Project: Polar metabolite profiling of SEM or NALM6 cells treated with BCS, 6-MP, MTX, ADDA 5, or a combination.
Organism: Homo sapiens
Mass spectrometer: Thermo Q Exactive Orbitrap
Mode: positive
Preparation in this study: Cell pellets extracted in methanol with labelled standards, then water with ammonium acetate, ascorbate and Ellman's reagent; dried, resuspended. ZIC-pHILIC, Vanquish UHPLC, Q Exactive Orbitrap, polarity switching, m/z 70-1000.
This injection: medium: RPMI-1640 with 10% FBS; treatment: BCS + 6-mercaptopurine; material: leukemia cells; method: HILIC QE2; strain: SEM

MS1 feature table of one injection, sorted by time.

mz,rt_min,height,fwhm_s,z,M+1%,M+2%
386.071,13.27,2.6e5,17,1,20,-
327.034,13.27,2.6e5,15,1,17,-
358.076,13.27,1.9e5,14,-,-,-
345.045,13.30,1.4e6,15,1,13,3
380.082,13.30,7.1e5,15,1,14,-
401.011,13.30,5.2e5,15,1,14,-
482.114,13.30,2.8e5,18,1,23,-
317.050,13.30,2.7e5,17,1,14,-
171.029,13.30,2.5e5,17,-,-,-
153.018,13.30,1.8e5,14,-,-,-
407.020,13.30,1.5e5,17,-,-,-
341.048,13.32,1.4e5,18,-,-,-
347.072,13.40,1.2e6,14,1,12,4
369.054,13.40,3.0e5,15,1,15,-
144.102,13.40,2.1e5,21,-,-,-
286.055,13.40,1.5e5,17,-,-,-
169.018,13.40,1.4e5,14,-,-,-
381.026,13.42,8.3e5,14,1,10,5
161.129,13.42,3.0e5,21,-,-,-
403.008,13.42,2.7e5,14,1,13,-
520.105,13.47,3.4e5,20,1,21,-
366.066,13.52,9.9e5,17,1,12,-
371.022,13.52,6.4e5,18,1,14,-
331.029,13.52,2.5e5,17,1,14,-
301.055,13.73,1.4e5,15,-,-,-
157.170,13.96,5.7e5,125,1,11,-
246.181,13.96,5.1e5,21,-,-,-
188.176,13.96,2.8e5,128,-,-,-
367.134,13.98,9.7e5,12,1,13,3
347.072,13.98,5.4e5,14,1,14,-
474.085,13.98,2.5e5,49,1,17,-
304.066,14.01,1.3e6,12,1,11,-
665.128,14.01,9.0e5,9,1,27,7
360.032,14.01,8.7e5,12,1,18,6
366.040,14.01,5.9e5,14,1,10,-
276.071,14.01,5.3e5,12,1,9,-
194.045,14.01,4.6e5,12,1,12,-
212.055,14.01,3.6e5,12,1,8,-
286.055,14.01,3.6e5,15,1,12,-
258.061,14.01,2.6e5,12,-,-,-
464.007,14.01,1.8e5,15,-,-,-
441.135,14.01,1.5e5,12,-,-,-
388.022,14.01,1.4e5,15,-,-,-
369.053,14.01,1.3e5,15,-,-,-
203.103,14.04,3.0e5,52,-,-,-
714.725,14.11,1.4e5,12,-,-,-
403.048,14.14,1.6e5,20,-,-,-
130.086,14.16,1.2e6,22,1,7,-
101.071,14.16,5.8e5,60,-,-,-
147.113,14.19,1.2e6,20,1,7,-
177.109,14.19,1.6e5,20,-,-,-
154.124,14.19,1.6e5,20,-,-,-
90.095,14.19,1.3e5,20,-,-,-
199.091,14.21,1.4e5,20,-,-,-
507.055,14.32,1.5e5,20,-,-,-
366.066,14.57,2.2e5,20,-,-,-
70.065,14.57,1.9e5,9,-,-,-
371.021,14.57,1.7e5,20,-,-,-
175.108,14.60,1.6e5,18,-,-,-
175.111,14.62,4.3e5,11,-,-,-
175.125,14.62,3.2e5,23,-,-,-
88.076,14.65,6.7e5,11,-,-,-
157.108,14.67,1.5e5,24,-,-,-
149.023,14.70,1.3e6,35,-,-,-
197.101,14.70,9.7e5,24,1,9,-
175.129,14.70,1.7e5,23,-,-,-
179.090,14.70,1.6e5,24,-,-,-
185.118,14.70,1.6e5,12,-,-,-
158.092,14.73,1.2e6,27,1,7,-
176.116,14.73,8.8e5,27,1,7,-
130.098,14.73,8.2e5,24,1,5,5
219.083,14.73,4.8e5,23,1,7,-
116.071,14.73,2.7e5,29,-,-,-
175.127,14.75,4.1e5,24,-,-,-
70.065,14.75,3.0e5,20,-,-,-
207.109,14.78,3.3e5,23,-,-,-
184.130,14.78,3.1e5,26,-,-,-
167.104,14.78,3.0e5,26,-,-,-
138.105,14.78,2.8e5,24,-,-,-
185.136,14.78,1.5e5,26,-,-,-
184.124,14.80,8.3e5,26,-,-,-
171.138,14.83,9.4e5,77,-,-,-
185.119,14.83,1.8e5,23,-,-,-
229.091,14.83,1.6e5,21,-,-,-
102.055,14.85,5.9e5,5,-,-,-
175.113,14.88,2.8e5,11,-,-,-
521.064,14.95,5.2e5,20,1,22,-
543.047,14.95,1.6e5,20,1,35,-
149.023,15.00,1.3e6,63,-,-,-
74.096,15.13,1.1e6,552,-,-,-
111.092,15.13,1.3e5,476,-,-,-
159.077,15.16,1.3e5,37,-,-,-
218.186,15.65,1.7e5,133,-,-,-
102.055,15.73,6.1e5,231,-,-,-
339.264,15.83,1.3e5,127,1,24,-
456.938,15.91,4.6e5,22,1,15,8
434.956,15.91,2.7e5,20,1,17,9
430.000,15.93,2.7e5,22,1,18,-
149.023,16.01,1.2e6,34,-,-,-
171.138,16.04,8.1e5,124,-,-,-
207.098,16.09,1.4e5,39,-,-,-
172.133,16.11,1.4e5,473,-,-,-
206.114,16.35,1.3e5,31,-,-,-
236.124,16.37,2.5e5,31,-,-,-
798.997,16.50,1.5e5,26,-,-,-
123.040,16.97,4.9e5,223,-,-,-
177.087,17.10,1.6e5,36,-,-,-
164.103,17.38,2.1e5,68,-,-,-
142.939,17.80,1.8e5,212,-,-,-
135.077,17.87,1.9e5,33,-,-,-
374.903,17.90,1.5e5,124,-,-,-
143.040,17.95,1.7e5,221,-,-,-
296.926,18.21,1.5e5,89,-,-,-
164.921,18.24,6.6e5,135,-,-,-
164.930,18.24,1.8e5,96,-,-,-
186.944,18.26,3.7e5,47,-,-,-
144.927,18.26,3.3e5,56,-,-,-
204.913,18.29,3.1e5,28,-,-,-
292.908,18.29,2.6e5,9,1,11,-
226.936,18.29,2.5e5,17,1,12,-
270.884,18.29,2.1e5,9,-,-,-
186.912,18.29,1.3e5,23,-,-,-
310.877,18.31,2.5e5,11,-,-,-
376.848,18.31,1.9e5,9,-,-,-
358.880,18.31,1.7e5,8,-,-,-
464.844,18.31,1.4e5,9,-,-,-
398.872,18.31,1.4e5,9,-,-,-
149.023,18.36,1.3e6,78,-,-,-
163.112,18.36,1.6e5,403,-,-,-
135.102,18.39,8.1e5,725,-,-,-
146.165,18.44,1.3e6,227,-,-,-
234.077,18.44,1.5e5,13,-,-,-
130.958,18.46,1.1e6,6,-,-,-
131.086,18.46,5.5e5,648,-,-,-
140.971,18.46,1.7e5,10,-,-,-
149.023,18.49,1.3e6,96,-,-,-
135.080,18.51,5.0e5,260,-,-,-
292.907,18.51,2.3e5,15,-,-,-
84.963,18.54,4.9e5,10,-,-,-
128.992,18.54,4.0e5,7,-,-,-
226.904,18.54,2.2e5,41,-,-,-
250.891,18.54,1.3e5,9,-,-,-
129.139,18.56,4.6e5,212,-,-,-
163.133,18.56,1.8e5,495,-,-,-
72.757,18.56,1.8e5,10,-,-,-
200.184,18.56,1.6e5,27,-,-,-
147.168,18.56,1.3e5,16,-,-,-
398.840,18.59,6.4e5,36,-,-,-
334.865,18.59,2.8e5,33,-,-,-
770.312,18.59,1.7e5,7,-,-,-
180.964,18.59,1.6e5,30,-,-,-
910.721,18.61,6.2e5,25,-,-,-
835.756,18.61,5.3e5,13,-,-,-
890.699,18.61,4.4e5,14,-,-,-
128.968,18.61,4.3e5,38,-,-,-
128.935,18.61,4.0e5,28,-,-,-
128.941,18.61,3.5e5,25,-,-,-
294.873,18.61,3.2e5,30,-,-,-
923.683,18.61,2.5e5,26,-,-,-
532.833,18.61,2.2e5,33,-,-,-
440.829,18.61,1.9e5,19,-,-,-
128.944,18.63,4.5e5,12,-,-,-
994.701,18.63,3.1e5,23,-,-,-
647.782,18.63,2.7e5,12,-,-,-
315.906,18.63,2.6e5,17,-,-,-
315.936,18.63,2.5e5,23,-,-,-
75.200,18.63,2.2e5,17,-,-,-
74.060,18.63,1.5e5,22,-,-,-
707.810,18.66,1.2e6,23,-,-,-
583.810,18.66,1.0e6,25,-,-,-
848.719,18.66,8.1e5,25,-,-,-
610.864,18.66,6.8e5,28,-,-,-
784.733,18.66,6.6e5,13,-,-,-
438.832,18.66,5.0e5,23,-,-,-
666.321,18.66,3.9e5,20,-,-,-
128.964,18.66,3.6e5,13,-,-,-
73.196,18.66,3.5e5,14,-,-,-
320.904,18.66,3.3e5,30,-,-,-
234.898,18.66,2.3e5,19,-,-,-
70.315,18.66,1.6e5,12,-,-,-
561.828,18.68,1.6e6,25,-,-,-
917.766,18.68,1.1e6,17,-,-,-
158.165,18.68,1.1e6,74,-,-,-
435.855,18.68,1.0e6,25,-,-,-
864.783,18.68,9.8e5,20,1,31,-
948.764,18.68,7.9e5,22,-,-,-
477.846,18.68,7.3e5,20,-,-,-
398.884,18.68,7.3e5,26,-,-,-
751.772,18.68,6.9e5,19,-,-,-
593.832,18.68,6.8e5,22,-,-,-
793.764,18.68,6.1e5,13,-,-,-
128.942,18.68,6.1e5,25,-,-,-
128.915,18.68,6.0e5,13,-,-,-
674.836,18.68,5.7e5,23,-,-,-
824.764,18.68,5.3e5,22,-,-,-
526.831,18.68,5.2e5,25,-,-,-
169.980,18.68,4.9e5,30,-,-,-
340.864,18.68,4.9e5,33,-,-,-
823.293,18.68,4.2e5,25,-,-,-
708.310,18.68,4.0e5,16,-,-,-
